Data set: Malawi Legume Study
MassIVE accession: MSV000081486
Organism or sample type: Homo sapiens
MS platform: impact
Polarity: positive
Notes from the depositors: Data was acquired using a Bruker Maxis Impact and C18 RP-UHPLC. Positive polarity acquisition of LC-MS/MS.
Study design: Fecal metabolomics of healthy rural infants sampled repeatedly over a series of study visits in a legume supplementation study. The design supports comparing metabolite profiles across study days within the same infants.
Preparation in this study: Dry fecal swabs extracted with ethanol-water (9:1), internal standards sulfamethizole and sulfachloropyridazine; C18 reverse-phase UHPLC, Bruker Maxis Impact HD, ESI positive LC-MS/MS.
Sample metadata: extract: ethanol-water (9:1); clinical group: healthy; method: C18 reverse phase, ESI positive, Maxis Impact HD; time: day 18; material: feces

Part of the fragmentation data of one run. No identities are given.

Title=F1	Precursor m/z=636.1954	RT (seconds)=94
  peak_mz    I(rel)
===================
 277.1147       8.8
 282.0263      11.9
 282.9908       8.8
 322.0818      21.4
 337.0266      10.9
 337.1017     100.0
 338.1068      20.4
 437.0504       7.8
 469.1410      10.3
 530.1751       8.3

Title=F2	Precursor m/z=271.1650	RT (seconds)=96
  peak_mz    I(rel)
===================
  81.0645       8.0
 130.0315      10.2
 137.0632       8.6
 153.1021      11.3
 156.0110       7.2
 163.0735       8.3
 195.9353       9.6
 206.0520      13.7
 251.2042       9.1
 271.1610     100.0

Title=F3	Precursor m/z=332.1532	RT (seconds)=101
  peak_mz    I(rel)
===================
  84.0800       4.4
 105.0334      14.1
 149.0338       8.7
 149.0592     100.0
 150.0600      10.1
 156.9561       4.1
 215.0222       6.4

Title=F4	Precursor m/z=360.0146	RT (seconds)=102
  peak_mz    I(rel)
===================
  89.0629      20.7
 105.0374      27.8
 122.0740      12.7
 149.0593      16.7
 163.0746     100.0
 219.0508      13.4
 254.1114      12.0
 293.0842      11.4
 350.1233      15.1
 358.1460      23.1

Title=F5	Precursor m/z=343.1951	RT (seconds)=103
  peak_mz    I(rel)
===================
  84.0839       5.4
 105.0342      20.1
 163.0745     100.0
 164.0795       6.3
 197.0912       4.9
 198.0110       5.8
 274.9873       5.8
 312.9166       5.8
 341.2633       5.0
 343.1934      19.8

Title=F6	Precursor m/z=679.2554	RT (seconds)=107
  peak_mz    I(rel)
===================
 222.0468       5.4
 272.0628       5.7
 336.2740       5.4
 337.1003      35.2
 338.1092       5.5
 365.1352     100.0
 365.4081       5.5
 366.1383      22.7
 434.0059       6.0
 508.7209       5.4

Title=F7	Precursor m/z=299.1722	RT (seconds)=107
  peak_mz    I(rel)
===================
 199.1189       7.2
 206.0410      10.4
 213.1344       9.0
 224.2078       6.9
 234.1234      14.6
 255.1647       7.2
 275.2562       7.8
 276.9350       7.2
 281.1646      12.2
 299.1741     100.0

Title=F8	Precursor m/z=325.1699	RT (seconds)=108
  peak_mz    I(rel)
===================
  79.0518      62.7
 125.0955      66.6
 165.0330      56.9
 207.1091     100.0
 207.1457      68.6
 210.0535      58.8
 225.1202      54.9
 229.1277      58.8
 242.9777      74.5
 309.1831      60.8

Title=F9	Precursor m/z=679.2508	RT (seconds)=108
  peak_mz    I(rel)
===================
 275.8929       5.9
 304.1167       5.7
 337.1029      71.6
 338.1089      23.8
 351.0658       6.0
 365.0879      13.2
 365.1366     100.0
 366.1385      12.3
 377.0958       5.9
 467.5312       6.4

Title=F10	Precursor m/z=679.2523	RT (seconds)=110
  peak_mz    I(rel)
===================
 313.0693       6.8
 337.1079      54.4
 338.1077      22.4
 364.7666       7.6
 365.1328     100.0
 366.1360      41.8
 433.7956       6.8
 542.5099       7.8
 598.2535       6.3
 607.5004       6.5

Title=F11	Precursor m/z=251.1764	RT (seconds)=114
  peak_mz    I(rel)
===================
 126.0257       8.8
 151.1255       7.6
 165.0939       7.3
 176.9799       9.0
 200.9432       5.9
 206.1526       7.1
 219.1177       8.8
 227.9871      11.6
 235.1094       8.5
 251.1752     100.0

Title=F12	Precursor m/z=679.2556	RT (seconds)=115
  peak_mz    I(rel)
===================
 281.0638       6.6
 320.9718       7.2
 324.0873       6.8
 337.1064      54.3
 338.1134      13.2
 365.1364     100.0
 366.1393      19.1
 417.9913       7.2
 431.1817       7.6
 588.0959       7.0

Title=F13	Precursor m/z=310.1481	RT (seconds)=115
  peak_mz    I(rel)
===================
 110.0736      15.2
 151.0077       9.1
 157.0955      10.1
 211.1290      11.5
 220.7872       9.6
 281.0655      10.4
 283.0235       9.3
 290.1326      13.3
 308.1573      10.7
 310.1463     100.0

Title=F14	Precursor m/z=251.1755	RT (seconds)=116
  peak_mz    I(rel)
===================
 106.0327       8.1
 114.0671      10.0
 118.0847       7.5
 131.1265       9.1
 151.1249      11.9
 192.0748       8.8
 209.0903       7.8
 235.1774       8.1
 241.0948       8.5
 251.1780     100.0

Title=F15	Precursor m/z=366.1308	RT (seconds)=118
  peak_mz    I(rel)
===================
  85.0638      82.9
 138.1230      88.6
 149.0587      77.1
 226.0808      88.6
 231.0876      85.7
 266.1288      94.3
 268.9267     100.0
 290.1476      91.4
 333.6880      88.6
 341.1983      94.3

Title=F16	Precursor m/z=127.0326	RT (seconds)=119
  peak_mz    I(rel)
===================
  82.0680      40.4
  84.9602     100.0
 117.0690      22.1
 120.9810      40.4

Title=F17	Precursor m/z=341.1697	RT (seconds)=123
  peak_mz    I(rel)
===================
 105.0346      36.9
 151.1294      12.5
 163.0762     100.0
 214.1311      11.9
 288.9644      12.5
 321.6852      12.2
 322.1530      13.6
 326.1390      19.0
 339.1136      48.1
 341.1716      48.5

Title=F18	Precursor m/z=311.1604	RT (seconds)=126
  peak_mz    I(rel)
===================
 155.0828       9.7
 167.0873      12.7
 172.0396      10.0
 178.1029      16.3
 193.1019      11.2
 228.0564      10.0
 229.1242      11.2
 270.0492      10.3
 309.1814      10.0
 311.1564     100.0

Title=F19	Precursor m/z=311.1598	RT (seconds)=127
  peak_mz    I(rel)
===================
 112.0415       6.2
 129.1023       5.8
 130.0680       5.8
 149.0592      13.1
 185.0904       6.0
 211.1124       7.4
 264.1685       8.0
 292.1212       6.2
 309.1747      10.2
 311.1611     100.0

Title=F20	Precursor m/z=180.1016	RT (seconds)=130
  peak_mz    I(rel)
===================
  80.0494      22.0
  83.0488      10.2
 123.0844       6.8
 131.9715       6.4
 134.0541       6.4
 136.0772       8.5
 150.0905      10.2
 151.0243      10.8
 177.0998      12.9
 180.1042     100.0

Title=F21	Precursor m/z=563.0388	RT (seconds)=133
  peak_mz    I(rel)
===================
 155.9981       6.1
 161.0728       6.5
 221.0992       6.9
 271.0359      18.9
 288.9361       5.9
 293.0125     100.0
 294.0190      16.0
 311.0247      13.5
 337.1068      11.1
 363.0080      10.4

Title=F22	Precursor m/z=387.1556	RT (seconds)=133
  peak_mz    I(rel)
===================
 138.1052       9.9
 186.0846      10.4
 243.0683      11.2
 257.0869      18.8
 296.8465       9.7
 329.0944      10.7
 340.1136      14.1
 341.2425      11.0
 385.2865      10.4
 387.1564     100.0

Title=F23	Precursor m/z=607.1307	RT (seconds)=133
  peak_mz    I(rel)
===================
 293.0146       7.8
 337.1031     100.0
 338.1064      23.7
 339.1118      13.4
 363.0134       4.5

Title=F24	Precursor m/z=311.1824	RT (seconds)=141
  peak_mz    I(rel)
===================
 105.0328       4.6
 149.0572       5.6
 194.1187      11.3
 195.1186       4.3
 237.0851       4.3
 263.1675       5.8
 293.1721      10.1
 309.1197       4.1
 309.1870       4.4
 311.1831     100.0

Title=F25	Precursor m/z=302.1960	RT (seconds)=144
  peak_mz    I(rel)
===================
 140.0689       9.8
 167.1146       6.2
 184.1328       7.6
 238.1971       5.7
 257.1025       7.3
 266.1666       6.4
 272.0628       7.7
 273.0708       6.2
 283.1083       5.6
 302.1944     100.0

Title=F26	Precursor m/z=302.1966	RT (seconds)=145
  peak_mz    I(rel)
===================
 113.0630       7.8
 136.9626       7.8
 143.0727       7.6
 144.1078       7.6
 168.8566      10.9
 184.1349       8.0
 266.1793      17.0
 285.1284      11.5
 291.6810       8.3
 302.1978     100.0

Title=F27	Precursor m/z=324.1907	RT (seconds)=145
  peak_mz    I(rel)
===================
 135.0932       9.5
 163.0890      15.6
 181.0980     100.0
 182.0943      12.6
 194.1362       8.1
 209.0696       9.0
 213.1256       8.6
 322.1778       8.6
 322.2047      11.5
 324.1872      18.1

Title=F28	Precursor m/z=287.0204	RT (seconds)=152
  peak_mz    I(rel)
===================
  92.0488      39.0
 108.0442      26.7
 122.0959      18.7
 156.0118      22.3
 157.0120      15.3
 180.0831      14.3
 226.1574      15.0
 229.0863      15.0
 285.0222      25.3
 285.1819     100.0

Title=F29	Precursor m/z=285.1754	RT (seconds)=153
  peak_mz    I(rel)
===================
 139.1220      27.0
 156.0114     100.0
 157.0135      32.4
 163.1145      19.6
 164.0508      16.7
 167.1224      28.9
 239.1775      37.3
 246.1120      18.6
 268.1006      43.2
 280.0369      22.1

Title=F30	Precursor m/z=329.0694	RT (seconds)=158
  peak_mz    I(rel)
===================
  91.0569       7.9
 105.0334      12.1
 149.0591     100.0
 181.0891      11.1
 195.0965       9.1
 197.0879       8.3
 198.0243       8.1
 199.1204       7.5
 294.1073       9.5
 327.0397       8.3

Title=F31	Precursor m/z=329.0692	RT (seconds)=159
  peak_mz    I(rel)
===================
  84.0930       7.0
 105.0351      11.1
 136.0809       7.0
 149.0598     100.0
 165.0008      10.9
 211.0367      15.1
 229.0384      18.0
 311.0613       6.5
 327.0281      13.3
 329.0690      27.0

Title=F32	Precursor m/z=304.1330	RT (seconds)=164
  peak_mz    I(rel)
===================
  91.0492       6.3
 120.0840       7.2
 137.0554       6.8
 165.0708       6.0
 175.0717       7.5
 211.1265       6.3
 248.1032       8.4
 302.1785      10.2
 302.2236       6.0
 304.1339     100.0

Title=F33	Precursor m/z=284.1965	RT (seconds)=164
  peak_mz    I(rel)
===================
  95.0578       6.0
 137.0597       6.5
 176.0658       5.7
 201.9867       5.7
 225.0693       6.4
 239.1286       6.0
 239.1738      10.8
 265.3217       7.3
 266.1920       6.5
 284.1949     100.0

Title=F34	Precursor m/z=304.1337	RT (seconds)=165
  peak_mz    I(rel)
===================
 111.0429       4.9
 123.0709       5.5
 125.1258       5.5
 134.0209       4.9
 136.0788       7.3
 161.0801       8.9
 217.0880       5.1
 223.0987       4.9
 245.0766       6.7
 304.1347     100.0

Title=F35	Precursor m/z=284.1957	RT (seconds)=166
  peak_mz    I(rel)
===================
 107.0869      16.1
 114.0687       7.4
 122.0746       7.7
 129.0730       7.7
 136.0244       8.2
 181.0067       9.0
 188.0558       9.0
 197.0133       8.4
 254.1581       8.2
 284.1938     100.0

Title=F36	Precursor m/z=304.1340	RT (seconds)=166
  peak_mz    I(rel)
===================
  82.0521      10.4
 177.0844      13.1
 180.1039      24.9
 205.1425      14.0
 275.0942      12.3
 286.1483      10.1
 289.0288       9.9
 294.1779      10.1
 302.1264      10.1
 304.1346     100.0

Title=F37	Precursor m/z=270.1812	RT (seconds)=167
  peak_mz    I(rel)
===================
 105.0367      10.7
 132.0777      21.0
 156.0650       9.5
 182.1540      14.2
 185.0976      11.5
 224.1830      14.5
 229.1274      10.7
 249.1008       9.8
 252.1733      96.1
 270.1850     100.0

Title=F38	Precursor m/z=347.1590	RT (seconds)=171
  peak_mz    I(rel)
===================
 127.0370       8.2
 167.1078       8.7
 199.0018       7.9
 208.0003       8.7
 215.1559       8.5
 257.1237       9.0
 286.1695       7.9
 316.6551       8.7
 317.0648       8.7
 347.1558     100.0

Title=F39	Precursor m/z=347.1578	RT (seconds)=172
  peak_mz    I(rel)
===================
  98.0627      10.8
 139.0590      10.5
 149.0754      11.1
 188.0565       9.1
 204.0624      25.0
 277.0085      10.2
 327.1287      11.9
 338.9481      10.8
 345.1689      11.9
 347.1562     100.0

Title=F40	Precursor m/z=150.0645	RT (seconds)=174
  peak_mz    I(rel)
===================
 105.0322      89.8
 106.0315      14.6
 107.0874      14.6
 122.0199      16.6
 128.0196      33.8
 132.0082      24.2
 132.1024      22.3
 150.0634     100.0

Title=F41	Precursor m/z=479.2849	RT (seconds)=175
  peak_mz    I(rel)
===================
 125.0711     100.0
 169.0990      14.4
 187.1103      21.2
 243.0911      18.0
 260.1404      14.1
 294.1874      15.0
 337.1115      26.5
 400.2184      28.8
 477.2708      20.9
 479.2791      15.0

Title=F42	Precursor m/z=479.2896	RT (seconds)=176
  peak_mz    I(rel)
===================
 125.0708     100.0
 142.0586      17.0
 187.1060      18.9
 291.1102      18.9
 293.1818      35.9
 322.1161      15.5
 337.1043      25.7
 397.1463      23.8
 400.2159      17.3
 460.3109      18.3

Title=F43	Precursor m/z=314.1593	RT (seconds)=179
  peak_mz    I(rel)
===================
 105.0342      11.4
 126.0895      11.3
 149.0596     100.0
 150.0641       5.1
 314.1591       7.2

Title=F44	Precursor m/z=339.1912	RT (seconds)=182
  peak_mz    I(rel)
===================
 164.0703       9.0
 182.0808      17.8
 337.1048     100.0

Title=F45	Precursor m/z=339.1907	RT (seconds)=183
  peak_mz    I(rel)
===================
 164.0699       7.9
 182.0806      17.5
 337.1046     100.0

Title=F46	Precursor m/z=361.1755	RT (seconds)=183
  peak_mz    I(rel)
===================
 150.0002       9.8
 163.0753      51.1
 212.0984      10.6
 234.9053       9.2
 235.0771      13.6
 261.0823      15.2
 276.1734       9.5
 359.1296      14.1
 359.1969      20.1
 361.1734     100.0

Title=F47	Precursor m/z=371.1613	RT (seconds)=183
  peak_mz    I(rel)
===================
  75.0638       4.3
 135.0858       4.5
 156.0623       3.9
 185.1387       3.9
 210.0752       6.0
 212.0175       3.6
 241.0989       6.2
 369.2281       5.5
 369.3007       5.6
 371.1617     100.0

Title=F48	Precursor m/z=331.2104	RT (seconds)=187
  peak_mz    I(rel)
===================
 105.0339       5.4
 126.0934       5.3
 149.0593     100.0
 150.0642       7.9
 180.0979       5.1
 207.0792       4.4
 267.1013       6.9
 295.0974      20.2
 329.2038       4.8
 331.2098      59.4

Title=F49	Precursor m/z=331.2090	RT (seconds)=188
  peak_mz    I(rel)
===================
 149.0592     100.0
 150.0630       8.8
 329.1929      14.8
 331.2097      97.8

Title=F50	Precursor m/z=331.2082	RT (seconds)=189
  peak_mz    I(rel)
===================
 105.0331       9.1
 149.0597      81.3
 150.0631       8.3
 267.1023       5.4
 295.0948       4.3
 329.1573       4.1
 329.1905      10.4
 331.2088     100.0

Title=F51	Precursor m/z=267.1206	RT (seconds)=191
  peak_mz    I(rel)
===================
 160.0786       5.5
 166.0848       5.5
 180.1027      10.2
 181.1039       8.8
 215.0918       7.1
 236.8065       7.6
 237.7341       7.3
 244.9177       5.7
 249.0880       5.7
 267.1188     100.0

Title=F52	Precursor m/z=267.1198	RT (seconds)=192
  peak_mz    I(rel)
===================
 121.0659      10.1
 122.0735       6.2
 126.0868       9.9
 144.0792       6.0
 195.0330       6.4
 196.0756       5.3
 203.0909       6.8
 239.1548       8.4
 254.0641       7.0
 267.1214     100.0

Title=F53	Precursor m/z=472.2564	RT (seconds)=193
  peak_mz    I(rel)
===================
 171.0748      13.3
 180.0993      17.5
 185.0963      15.2
 274.1506      14.6
 345.1883      22.2
 347.1721      51.8
 348.1724      29.8
 469.2503      15.6
 470.2595      24.1
 472.2526     100.0

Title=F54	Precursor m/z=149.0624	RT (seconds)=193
  peak_mz    I(rel)
===================
 105.0129       1.7
 105.0331      19.8
 106.0363       5.5
 116.9654       1.4
 124.9906       1.6
 125.0313       2.4
 149.0602     100.0

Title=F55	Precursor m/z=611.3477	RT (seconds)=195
  peak_mz    I(rel)
===================
 180.1043      14.9
 306.1129       9.8
 343.1689      10.3
 345.1822      28.6
 346.1827      20.0
 391.3325      10.6
 470.2610      12.3
 471.2772      11.0
 609.3279       9.1
 611.3466     100.0

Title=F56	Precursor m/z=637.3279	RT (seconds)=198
  peak_mz    I(rel)
===================
 140.0694       8.2
 166.0892       6.2
 270.1405       5.9
 271.1402       8.2
 343.1642      47.1
 344.1710     100.0
 345.1760      39.4
 469.2453       8.4
 635.3130       8.1
 637.3252      84.7

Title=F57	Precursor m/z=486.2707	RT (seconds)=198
  peak_mz    I(rel)
===================
 196.1063      17.3
 328.1641      17.6
 343.1690      15.0
 361.1467      15.3
 361.1869     100.0
 362.1833      28.1
 453.2551      29.7
 465.2972      14.5
 484.3023      27.8
 486.2682      82.4

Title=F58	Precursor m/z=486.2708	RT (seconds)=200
  peak_mz    I(rel)
===================
 178.0978      11.1
 182.0868       7.3
 196.1063      13.5
 328.1632       9.4
 361.1859      43.8
 362.1884      19.8
 397.2011       7.7
 453.2455      10.8
 484.2949       9.1
 486.2708     100.0

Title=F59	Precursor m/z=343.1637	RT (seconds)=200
  peak_mz    I(rel)
===================
 105.0313      12.4
 163.0750      65.4
 164.0809       5.7
 170.0833       4.0
 202.0817       7.6
 205.0793       4.0
 267.1118       5.1
 291.1720       5.2
 327.1705       8.7
 343.1620     100.0

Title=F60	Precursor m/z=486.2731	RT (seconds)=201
  peak_mz    I(rel)
===================
 178.0968      38.8
 196.1093      76.6
 287.1335      14.2
 343.1809      17.9
 344.1761      11.7
 359.1967      10.5
 361.1858     100.0
 362.1944      27.7
 484.2690      12.3
 486.2674      85.0

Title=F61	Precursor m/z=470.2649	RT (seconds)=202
  peak_mz    I(rel)
===================
 126.0906       5.8
 166.0857      11.7
 180.1084       7.6
 182.0949      16.3
 227.1565       4.7
 285.1604      12.7
 344.1774       4.9
 345.1804      57.8
 346.1838      14.5
 470.2658     100.0

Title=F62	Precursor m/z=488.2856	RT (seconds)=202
  peak_mz    I(rel)
===================
 160.0865       9.2
 178.0988      27.9
 179.1030       4.8
 180.1016       7.5
 196.1082      96.6
 197.1075       5.2
 361.1851      12.4
 474.3658       4.4
 486.2683      17.1
 488.2870     100.0

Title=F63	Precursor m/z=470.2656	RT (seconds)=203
  peak_mz    I(rel)
===================
  83.0836       2.2
 166.0836       2.7
 182.0941       7.2
 285.1590       4.7
 344.1747       2.8
 345.1827      39.2
 346.1854      10.2
 347.1918       3.1
 468.3112       2.6
 470.2639     100.0

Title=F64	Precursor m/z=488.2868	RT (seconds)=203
  peak_mz    I(rel)
===================
 160.0851       6.2
 178.0975      40.4
 179.0997       8.8
 184.1080       8.7
 189.0985       4.9
 196.1086      92.1
 197.1128      22.1
 474.3635       8.2
 486.2671      11.8
 488.2870     100.0

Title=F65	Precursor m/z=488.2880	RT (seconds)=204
  peak_mz    I(rel)
===================
 178.0983      17.3
 179.1026       2.5
 180.1012       5.9
 184.1058       8.7
 196.1086      57.0
 197.1125       4.0
 361.1898       3.8
 474.3565       8.8
 486.2702       4.6
 488.2867     100.0

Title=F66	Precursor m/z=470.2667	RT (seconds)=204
  peak_mz    I(rel)
===================
  83.0858       3.2
 126.0904       3.4
 180.1003       5.2
 182.0932       8.8
 271.1459       5.8
 344.1861       3.6
 345.1815      54.6
 346.1827      15.9
 468.3098       5.2
 470.2650     100.0

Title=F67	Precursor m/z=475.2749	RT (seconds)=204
  peak_mz    I(rel)
===================
 136.0873      42.7
 180.1016      16.1
 182.0936     100.0
 183.0928      16.4
 333.1505       8.3
 347.1833       8.5
 431.1896       9.2
 472.2686      10.7
 473.2623       8.1
 475.2788      10.3

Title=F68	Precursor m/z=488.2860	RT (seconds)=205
  peak_mz    I(rel)
===================
 178.0975      12.7
 180.0991       3.5
 196.1085      43.6
 197.1118       6.7
 232.0814       3.0
 305.1999       3.0
 306.1561       2.6
 472.2520       3.5
 474.3588       9.4
 488.2849     100.0

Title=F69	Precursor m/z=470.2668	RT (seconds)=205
  peak_mz    I(rel)
===================
 156.0803       6.9
 180.1015       7.2
 182.0918       8.3
 271.1439       6.0
 272.1572       6.9
 285.1608       6.7
 345.1815      56.7
 346.1781       6.4
 468.3000       6.5
 470.2651     100.0

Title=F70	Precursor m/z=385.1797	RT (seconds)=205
  peak_mz    I(rel)
===================
 105.0369       8.8
 109.0996      10.5
 116.0733       6.6
 205.1236       7.3
 262.1352       7.1
 295.2169       8.2
 303.1038       6.8
 338.1115       7.3
 368.1858       9.1
 385.1763     100.0

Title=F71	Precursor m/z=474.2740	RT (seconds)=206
  peak_mz    I(rel)
===================
 136.0876      11.6
 180.1028     100.0
 182.0933      50.1
 303.1720      27.1
 347.1616      30.7
 348.1644       7.0
 471.2726       6.6
 472.1970       8.4
 472.2520      41.3
 474.2686      41.6

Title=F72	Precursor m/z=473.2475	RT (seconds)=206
  peak_mz    I(rel)
===================
 124.0772       9.1
 180.1025     100.0
 182.0921      28.6
 303.1722      35.6
 304.1754      14.6
 347.1590      40.9
 348.1614      13.7
 470.2657      25.8
 471.2676       8.6
 473.2423      24.5

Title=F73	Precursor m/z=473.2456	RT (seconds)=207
  peak_mz    I(rel)
===================
 136.0892      15.7
 168.0992      12.2
 180.1021     100.0
 182.0926      70.2
 303.1713      52.8
 304.1728      23.0
 347.1586      36.4
 470.2625      16.4
 471.2729      18.3
 473.2483      38.3

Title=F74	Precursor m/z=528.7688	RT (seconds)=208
  peak_mz    I(rel)
===================
  85.0657      11.4
  93.0723      10.3
 180.1053      23.6
 197.0167      13.3
 236.1252      14.7
 275.1751      11.9
 285.2246      10.0
 393.2490       9.7
 526.1970      14.2
 528.7766     100.0

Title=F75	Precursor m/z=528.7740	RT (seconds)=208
  peak_mz    I(rel)
===================
  97.0273      10.9
 140.0679      13.3
 180.1033      36.3
 239.0988      13.1
 337.1121      10.9
 338.1033      10.9
 358.2426       9.9
 416.3581      11.1
 445.2563      11.9
 528.7740     100.0

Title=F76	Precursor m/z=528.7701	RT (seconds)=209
  peak_mz    I(rel)
===================
 127.0410      10.7
 133.1036      12.2
 163.0596      12.9
 249.0997      10.2
 351.6703      13.5
 457.1982      10.9
 519.7731      15.1
 520.2645       9.3
 526.2906      10.2
 528.7742     100.0

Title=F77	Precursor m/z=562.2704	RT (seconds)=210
  peak_mz    I(rel)
===================
 121.0839       4.6
 138.0913       6.5
 156.0109       5.7
 162.0929       5.8
 180.1019     100.0
 181.1081      16.3
 233.8052       4.5
 305.1820       7.4
 560.3613       5.8
 562.2678      33.1

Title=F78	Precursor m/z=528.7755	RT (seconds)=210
  peak_mz    I(rel)
===================
 110.0512      12.7
 125.1004      12.7
 180.1060      28.1
 227.1232      13.0
 393.1798      16.1
 416.3517      14.1
 496.2424      13.0
 526.2616      13.4
 526.3647      13.0
 528.7744     100.0

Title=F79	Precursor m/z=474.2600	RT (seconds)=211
  peak_mz    I(rel)
===================
  83.0869       4.0
 126.0922       4.3
 180.1021     100.0
 181.1055      16.6
 182.0935      12.4
 303.1645       5.0
 305.1833      28.4
 306.1909       6.2
 472.2533       9.3
 474.2623      74.6

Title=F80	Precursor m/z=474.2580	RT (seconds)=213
  peak_mz    I(rel)
===================
 126.0891       4.7
 180.1017     100.0
 181.1059       8.7
 182.0910      14.5
 241.1000       4.8
 305.1869      10.2
 347.1688       4.2
 472.2445       4.8
 474.2641      44.1

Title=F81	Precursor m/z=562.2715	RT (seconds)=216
  peak_mz    I(rel)
===================
 139.0459       5.1
 180.1014     100.0
 181.1061      15.6
 273.1344       5.0
 300.1794       9.6
 305.1943       9.6
 337.1032       6.1
 559.2633       6.8
 560.2753       6.8
 562.2699      52.9

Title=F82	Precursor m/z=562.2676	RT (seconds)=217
  peak_mz    I(rel)
===================
 180.1017     100.0
 181.1058      14.6
 240.0875      12.6
 274.1532      16.9
 305.1813      12.9
 337.1048      17.4
 346.1820      13.5
 347.2029      12.4
 545.2990      13.2
 562.2684      50.3

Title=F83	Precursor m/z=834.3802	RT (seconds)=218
  peak_mz    I(rel)
===================
 180.1016     100.0
 181.1073      13.2
 305.1861       8.8
 530.1999      14.3
 531.2039       5.8
 595.3701       4.0
 834.3840       6.0

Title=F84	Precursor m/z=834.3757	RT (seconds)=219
  peak_mz    I(rel)
===================
 180.1014     100.0
 181.1061      10.1
 305.1877      21.8
 530.2020      17.0
 531.2004       5.7
 834.3879       6.3

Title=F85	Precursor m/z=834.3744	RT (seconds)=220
  peak_mz    I(rel)
===================
 180.1024     100.0
 181.1049      15.1
 305.1894      27.1
 306.1885      12.9
 530.1918      29.4
 531.1919       6.3
 834.3715      10.1

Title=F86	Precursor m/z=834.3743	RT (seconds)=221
  peak_mz    I(rel)
===================
 179.8437       4.5
 180.1019     100.0
 181.1049      13.2
 305.1870      19.6
 306.1863       4.9
 383.1281       4.9
 497.0984       4.2
 530.2007      10.1
 606.2341       4.9
 834.3778      13.3

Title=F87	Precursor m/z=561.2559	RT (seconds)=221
  peak_mz    I(rel)
===================
 180.1017     100.0
 181.1045       9.6
 256.0750       4.3
 305.1868      49.8
 306.1871      11.2

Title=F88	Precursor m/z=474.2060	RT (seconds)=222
  peak_mz    I(rel)
===================
 166.0883      65.0
 167.0910      25.1
 168.1036      49.9
 180.1035      32.9
 275.1712      35.6
 289.1071      22.7
 293.1831      35.6
 349.1236      23.9
 472.2473      26.2
 474.2052     100.0

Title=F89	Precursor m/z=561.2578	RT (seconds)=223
  peak_mz    I(rel)
===================
 126.0911       5.1
 180.1018     100.0
 181.1061      12.0
 305.1858      33.5
 306.1856       5.5

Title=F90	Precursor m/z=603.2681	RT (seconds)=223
  peak_mz    I(rel)
===================
 180.1023     100.0
 181.1053      14.3
 305.1863      29.8

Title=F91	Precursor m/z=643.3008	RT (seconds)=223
  peak_mz    I(rel)
===================
 180.1028       4.2
 329.1829     100.0
 330.1848      24.9
 337.1063      31.6
 338.1067       8.0

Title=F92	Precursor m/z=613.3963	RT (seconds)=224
  peak_mz    I(rel)
===================
 122.0960       9.4
 180.1011       5.6
 182.1175      63.4
 183.1226       7.7
 247.1806      11.8
 307.2011     100.0
 308.2045      17.6

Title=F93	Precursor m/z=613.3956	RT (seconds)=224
  peak_mz    I(rel)
===================
 122.0953       5.2
 180.1001      13.8
 182.1175      54.5
 183.1223       6.0
 247.1788      14.2
 307.2005     100.0
 308.2056      16.6
 309.2047       5.1
 329.1848       7.0
 611.3484       5.3

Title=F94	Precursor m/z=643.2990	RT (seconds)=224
  peak_mz    I(rel)
===================
 180.1032       5.5
 329.1835     100.0
 330.1860      20.7
 337.1040      42.0
 338.1043       6.7

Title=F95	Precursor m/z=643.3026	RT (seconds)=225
  peak_mz    I(rel)
===================
 140.0748       9.2
 218.0826       7.3
 303.1769       8.1
 329.1848     100.0
 330.1862      20.8
 337.1063      43.9
 338.1069       8.4
 518.2541       7.7
 594.3368      11.7
 625.3120       7.7

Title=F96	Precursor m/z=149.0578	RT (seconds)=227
  peak_mz    I(rel)
===================
  95.0470       3.6
 105.0332      27.4
 105.0674       2.3
 106.0360       4.2
 107.0855       2.0
 129.9777       2.8
 131.1049       1.7
 146.0414       4.0
 149.0592     100.0

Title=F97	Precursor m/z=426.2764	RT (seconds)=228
  peak_mz    I(rel)
===================
 126.0898      13.1
 178.0860      10.4
 241.1354      10.2
 271.1493       8.0
 279.1339       6.8
 301.1933      41.3
 302.1937      12.7
 407.0726       8.8
 412.3222       8.2
 426.2765     100.0

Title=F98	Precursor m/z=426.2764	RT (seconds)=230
  peak_mz    I(rel)
===================
 173.1304      10.0
 213.1375      12.4
 300.1938      19.0
 301.1894      59.5
 302.1934      16.0
 305.1816       9.5
 394.2649      10.2
 416.7248      11.9
 424.2637      12.1
 426.2742     100.0

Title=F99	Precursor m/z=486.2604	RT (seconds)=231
  peak_mz    I(rel)
===================
 152.0724      18.2
 180.1025     100.0
 194.0842      46.8
 230.1270      15.3
 305.1865      26.4
 359.1549      41.7
 443.2291      15.3
 472.2510      20.7
 484.2609      21.3
 486.2580      62.7

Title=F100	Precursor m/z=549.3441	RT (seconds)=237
  peak_mz    I(rel)
===================
 225.1376       3.9
 227.1543       4.9
 271.1418       3.2
 299.1750      44.4
 300.1816      62.4
 301.1872      16.7
 424.2591       8.1
 425.2651       7.6
 426.2770       4.2
 549.3447     100.0

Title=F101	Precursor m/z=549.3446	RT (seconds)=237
  peak_mz    I(rel)
===================
 225.1375       3.1
 226.1464       3.4
 271.1466       3.4
 299.1761      38.2
 300.1830      55.8
 301.1867      13.2
 424.2627       5.7
 425.2676       9.9
 426.2688       4.1
 549.3448     100.0

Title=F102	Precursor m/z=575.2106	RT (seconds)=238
  peak_mz    I(rel)
===================
 180.1022     100.0
 181.1051      11.1
 305.1865      32.3
 306.1861       4.7
 337.1097       5.1
 365.1390       6.0
 412.1876       4.8
 441.1411       4.0

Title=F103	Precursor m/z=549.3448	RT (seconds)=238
  peak_mz    I(rel)
===================
 225.1384       3.0
 227.1546       3.7
 271.1445       4.5
 299.1753      42.0
 300.1835      66.7
 301.1866      12.8
 424.2598       5.0
 425.2660      11.7
 426.2735       5.5
 549.3446     100.0

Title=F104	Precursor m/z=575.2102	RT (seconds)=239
  peak_mz    I(rel)
===================
 180.1010     100.0
 245.9469      12.3
 305.1886      41.1
 337.1006      15.8
 365.1536      10.3
 380.3255      10.1
 422.2372      11.3
 445.7001       9.9
 572.3124      17.7
 573.3190      21.7

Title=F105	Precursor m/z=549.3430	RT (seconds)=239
  peak_mz    I(rel)
===================
 225.1413       3.7
 271.1441       3.4
 299.1758      48.5
 300.1824      73.0
 301.1894      18.5
 424.2595       9.3
 425.2664      12.3
 426.2739       7.0
 549.3448     100.0

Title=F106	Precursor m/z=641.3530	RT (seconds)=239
  peak_mz    I(rel)
===================
 180.1019     100.0
 181.1063       7.5
 305.1845      15.8
 306.1869       7.0
 331.1670       8.0
 344.1688       6.9
 349.1798      36.3
 350.1829      12.6
 468.2512       6.3
 639.3501       8.7

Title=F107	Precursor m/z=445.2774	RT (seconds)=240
  peak_mz    I(rel)
===================
 127.0401       9.4
 137.0498       9.4
 168.1053       9.2
 196.1093      20.8
 254.1347      12.4
 400.2736       9.4
 425.3015       9.2
 430.3373      19.3
 443.2621      15.3
 445.2758     100.0

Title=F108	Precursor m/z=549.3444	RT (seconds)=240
  peak_mz    I(rel)
===================
 227.1540       5.9
 241.1692       5.4
 299.1756      52.2
 300.1823      71.3
 301.1888      33.2
 302.1894       5.5
 424.2614       8.1
 425.2660      10.4
 426.2754      26.4
 549.3445     100.0

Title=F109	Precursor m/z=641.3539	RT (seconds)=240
  peak_mz    I(rel)
===================
 180.1020     100.0
 181.1058       8.2
 305.1860      11.1
 349.1763      41.3
 350.1818       7.1
 641.3470      13.7

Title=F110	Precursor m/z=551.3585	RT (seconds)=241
  peak_mz    I(rel)
===================
 299.1759      40.5
 300.1824      56.3
 301.1896      33.5
 302.1922       5.6
 424.2596       7.8
 425.2666      14.7
 426.2746      34.6
 427.2781       8.3
 549.3439     100.0
 551.3588      90.4

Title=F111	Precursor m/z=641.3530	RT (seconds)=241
  peak_mz    I(rel)
===================
 180.1024     100.0
 181.1050      19.3
 182.1089       4.2
 305.1866      23.1
 306.1867       5.1
 337.1016       5.1
 349.1737      42.3
 350.1773       8.0

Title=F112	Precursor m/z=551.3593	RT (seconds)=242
  peak_mz    I(rel)
===================
 299.1755      34.4
 300.1826      51.6
 301.1902      43.5
 302.1942       8.9
 424.2589       8.0
 425.2653       9.4
 426.2742      40.4
 427.2750       9.7
 549.3437      81.3
 551.3586     100.0

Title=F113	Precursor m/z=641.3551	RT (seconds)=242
  peak_mz    I(rel)
===================
 180.1017     100.0
 181.1062      13.4
 303.1703       5.0
 305.1907      15.5
 306.1960       9.8
 347.1616      10.2
 349.1750      34.4
 350.1805       8.5
 639.3420       7.6
 641.3551      16.8

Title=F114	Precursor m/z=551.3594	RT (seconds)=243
  peak_mz    I(rel)
===================
 299.1758      13.1
 300.1826      21.9
 301.1909      40.0
 302.1939       6.5
 424.2635       3.2
 425.2680       3.1
 426.2757      38.2
 427.2787      12.1
 549.3441      29.0
 551.3595     100.0

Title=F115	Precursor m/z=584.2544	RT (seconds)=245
  peak_mz    I(rel)
===================
 180.1006      25.7
 188.1184      19.8
 230.1264      22.3
 260.1403      48.0
 302.1531     100.0
 303.1614      38.7
 427.2315      18.0
 428.2383      27.6
 581.3715      21.4
 584.2512      50.8

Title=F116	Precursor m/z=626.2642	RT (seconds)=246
  peak_mz    I(rel)
===================
 287.9524       4.3
 302.1503       7.4
 303.1517       9.9
 307.9603       5.6
 331.9464       6.2
 541.0071      10.0
 559.0125       4.5
 622.0303       5.6
 623.0329     100.0
 624.0330      36.6

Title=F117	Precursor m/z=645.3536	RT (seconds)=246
  peak_mz    I(rel)
===================
 180.1017     100.0
 181.1060      25.8
 195.0514      13.2
 289.1514      15.3
 305.1908      15.6
 333.1650      17.4
 337.1035      32.9
 427.2674      13.8
 643.3342      24.9
 645.3486      29.9

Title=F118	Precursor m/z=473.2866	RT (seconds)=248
  peak_mz    I(rel)
===================
 121.1041       9.4
 168.0960      12.3
 180.1043     100.0
 208.1730      10.5
 270.1482       9.4
 292.0884      11.8
 305.1831      17.5
 306.2044      18.3
 330.1525       9.9
 347.1778      10.5
